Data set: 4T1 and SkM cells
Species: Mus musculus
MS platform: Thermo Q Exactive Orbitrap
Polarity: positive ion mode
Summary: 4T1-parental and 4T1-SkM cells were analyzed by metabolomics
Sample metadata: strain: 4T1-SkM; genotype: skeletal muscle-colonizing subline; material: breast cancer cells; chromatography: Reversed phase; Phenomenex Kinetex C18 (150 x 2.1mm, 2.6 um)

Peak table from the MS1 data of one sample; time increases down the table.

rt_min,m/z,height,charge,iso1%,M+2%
3.85,451.164,1.4e5,-,-,-
3.85,146.081,1.2e5,-,-,-
3.85,258.975,7.2e4,-,-,-
3.86,189.489,2.3e5,-,-,-
3.86,169.089,1.5e5,-,-,-
3.86,120.014,9.8e4,-,-,-
3.86,279.969,2.8e5,-,-,-
3.86,211.135,2.1e5,-,-,-
3.86,238.943,2.1e5,-,-,-
3.86,198.010,1.9e5,-,-,-
3.86,92.503,1.5e5,-,-,-
3.86,315.884,1.4e5,-,-,-
3.87,182.962,2.1e5,-,-,-
3.87,295.941,2.0e5,-,-,-
3.87,242.883,9.9e4,-,-,-
3.87,468.308,3.3e5,-,-,-
3.87,281.913,2.4e5,-,-,-
3.87,354.840,2.0e5,-,-,-
3.87,132.537,1.3e5,-,-,-
3.88,282.130,2.4e5,2,48,-
3.88,270.886,1.4e5,-,-,-
3.88,159.983,1.4e5,-,-,-
3.88,137.539,8.4e4,-,-,-
3.88,113.518,1.4e5,-,-,-
3.88,166.983,1.4e5,-,-,-
3.90,140.011,2.3e5,-,-,-
3.90,207.501,1.4e5,-,-,-
3.90,313.907,1.3e5,-,-,-
3.90,100.033,1.1e5,-,-,-
3.90,137.964,9.4e4,-,-,-
3.90,133.033,3.7e5,-,-,-
3.90,98.984,3.5e5,-,-,-
3.90,212.986,3.3e5,-,-,-
3.90,147.031,3.2e5,-,-,-
3.90,209.120,1.9e5,-,-,-
3.91,102.066,3.8e5,-,-,-
3.91,173.956,2.1e5,-,-,-
3.91,241.001,2.0e5,-,-,-
3.91,92.522,1.9e5,-,-,-
3.92,199.975,3.8e5,-,-,-
3.92,254.915,3.5e5,-,-,-
3.92,98.016,1.9e5,-,-,-
3.92,190.967,1.4e5,-,-,-
3.92,138.991,1.3e5,-,-,-
3.92,133.927,1.9e5,-,-,-
3.92,310.855,1.6e5,-,-,-
3.92,67.996,1.4e5,-,-,-
3.93,150.112,2.7e5,-,-,-
3.93,249.434,2.1e5,-,-,-
3.93,86.096,2.1e5,-,-,-
3.93,308.857,1.9e5,-,-,-
3.93,129.959,1.4e5,-,-,-
3.93,89.002,1.4e5,-,-,-
3.93,197.013,1.3e5,-,-,-
3.93,301.886,1.8e5,-,-,-
3.93,705.390,1.7e5,-,-,-
3.93,317.889,8.8e4,-,-,-
3.93,199.020,7.8e4,-,-,-
3.94,156.994,3.4e5,-,-,-
3.94,138.495,4.1e5,-,-,-
3.94,106.086,2.4e5,-,-,-
3.94,122.964,2.4e5,-,-,-
3.94,175.957,1.2e5,-,-,-
3.94,91.008,1.1e5,-,-,-
3.94,171.477,9.9e4,-,-,-
3.95,162.472,1.5e5,-,-,-
3.95,285.399,1.6e5,-,-,-
3.95,112.955,1.0e5,-,-,-
3.95,131.552,8.1e4,-,-,-
3.96,107.517,2.0e5,-,-,-
3.96,300.920,1.7e5,-,-,-
3.96,178.026,1.3e5,-,-,-
3.96,405.824,1.2e5,-,-,-
3.96,156.997,1.1e5,-,-,-
3.96,147.984,1.0e5,-,-,-
3.96,169.006,3.6e5,-,-,-
3.96,139.996,2.3e5,-,-,-
3.96,145.985,2.2e5,-,-,-
3.96,89.002,1.9e5,-,-,-
3.96,277.859,1.5e5,-,-,-
3.96,96.515,1.1e5,-,-,-
3.97,234.459,2.1e5,-,-,-
3.97,331.915,2.1e5,-,-,-
3.97,285.893,1.8e5,-,-,-
3.97,247.467,9.1e4,-,-,-
3.97,359.818,8.0e4,-,-,-
3.97,252.460,8.4e4,-,-,-
3.98,327.918,2.6e5,-,-,-
3.98,98.016,1.9e5,-,-,-
3.98,227.010,1.8e5,-,-,-
3.98,242.022,1.8e5,-,-,-
3.98,316.891,1.7e5,-,-,-
3.98,261.465,1.6e5,-,-,-
3.98,174.494,1.4e5,-,-,-
3.98,319.888,1.3e5,-,-,-
3.98,220.462,1.2e5,-,-,-
3.98,126.536,1.2e5,-,-,-
3.98,199.000,1.0e5,-,-,-
3.98,115.527,9.9e4,-,-,-
3.98,114.558,9.4e4,-,-,-
3.98,92.522,9.3e4,-,-,-
3.98,209.120,9.2e4,-,-,-
3.98,137.964,7.4e4,-,-,-
3.98,271.916,4.0e5,-,-,-
3.98,99.010,3.8e5,-,-,-
3.98,90.005,3.0e5,-,-,-
3.98,341.923,1.8e5,-,-,-
3.98,202.016,1.5e5,-,-,-
3.98,116.030,1.1e5,-,-,-
3.98,92.503,8.4e4,-,-,-
3.98,109.981,7.5e4,-,-,-
3.99,127.023,1.8e5,-,-,-
3.99,193.989,1.6e5,-,-,-
3.99,103.955,1.5e5,-,-,-
3.99,246.861,1.2e5,-,-,-
3.99,94.547,8.2e4,-,-,-
4.00,133.033,2.1e5,-,-,-
4.00,249.938,1.7e5,-,-,-
4.00,117.529,1.5e5,-,-,-
4.00,108.961,1.1e5,-,-,-
4.00,177.981,1.0e5,-,-,-
4.00,99.514,3.0e5,-,-,-
4.00,91.027,2.6e5,-,-,-
4.00,183.982,2.0e5,-,-,-
4.00,122.964,1.6e5,-,-,-
4.00,173.956,1.5e5,-,-,-
4.00,141.014,1.3e5,-,-,-
4.00,131.522,9.9e4,-,-,-
4.00,195.024,9.2e4,-,-,-
4.00,207.501,7.9e4,-,-,-
4.01,136.062,1.6e5,-,-,-
4.01,188.457,9.9e4,-,-,-
4.01,258.976,8.8e4,-,-,-
4.01,89.011,1.3e5,-,-,-
4.01,106.029,9.8e4,-,-,-
4.01,151.996,8.6e4,-,-,-
4.01,100.033,7.6e4,-,-,-
4.02,114.961,1.1e5,-,-,-
4.02,189.980,1.9e5,-,-,-
4.02,85.048,9.5e4,-,-,-
4.02,109.925,8.1e4,-,-,-
4.02,77.001,6.6e4,-,-,-
4.02,127.979,6.1e4,-,-,-
4.02,109.992,5.7e4,-,-,-
4.03,115.017,1.5e5,-,-,-
4.03,131.032,1.4e5,-,-,-
4.03,188.512,1.2e5,-,-,-
4.03,69.495,9.5e4,-,-,-
4.03,94.065,8.7e4,-,-,-
4.03,102.508,8.5e4,-,-,-
4.03,72.081,1.5e5,-,-,-
4.03,218.984,1.1e5,-,-,-
4.03,159.989,1.1e5,-,-,-
4.03,85.067,9.6e4,-,-,-
4.03,110.116,6.7e4,-,-,-
4.04,108.015,2.7e5,-,-,-
4.04,216.983,1.4e5,-,-,-
4.04,120.015,1.3e5,-,-,-
4.05,96.961,4.2e5,-,-,-
4.05,89.002,1.4e5,-,-,-
4.05,220.462,9.1e4,-,-,-
4.05,199.180,6.7e4,-,-,-
4.05,116.030,9.9e4,-,-,-
4.06,103.034,7.2e4,-,-,-
4.06,122.964,1.3e5,-,-,-
4.06,104.532,1.3e5,-,-,-
4.06,101.984,8.6e4,-,-,-
4.06,124.532,7.4e4,-,-,-
4.06,199.949,7.2e4,-,-,-
4.06,137.964,6.5e4,-,-,-
4.07,150.056,2.1e5,-,-,-
4.07,193.504,1.9e5,-,-,-
4.07,173.956,1.5e5,-,-,-
4.07,69.994,9.5e4,-,-,-
4.07,158.993,7.2e4,-,-,-
4.07,119.036,1.4e5,-,-,-
4.07,318.907,9.7e4,-,-,-
4.07,162.983,9.3e4,-,-,-
4.07,150.988,8.8e4,-,-,-
4.07,277.859,8.3e4,-,-,-
4.07,288.890,7.3e4,-,-,-
4.07,100.039,7.0e4,-,-,-
4.08,300.920,1.9e5,-,-,-
4.08,175.500,1.1e5,-,-,-
4.08,191.962,9.0e4,-,-,-
4.08,112.988,7.5e4,-,-,-
4.08,136.022,7.4e4,-,-,-
4.08,178.026,6.2e4,-,-,-
4.08,142.959,1.6e5,-,-,-
4.08,405.823,1.1e5,-,-,-
4.08,89.011,9.9e4,-,-,-
4.08,159.986,9.1e4,-,-,-
4.08,126.030,8.7e4,-,-,-
4.08,170.001,7.3e4,-,-,-
4.08,195.122,7.1e4,-,-,-
4.08,108.524,6.6e4,-,-,-
4.08,285.399,6.1e4,-,-,-
4.08,109.969,6.0e4,-,-,-
4.09,89.002,1.5e5,-,-,-
4.09,181.048,9.2e4,-,-,-
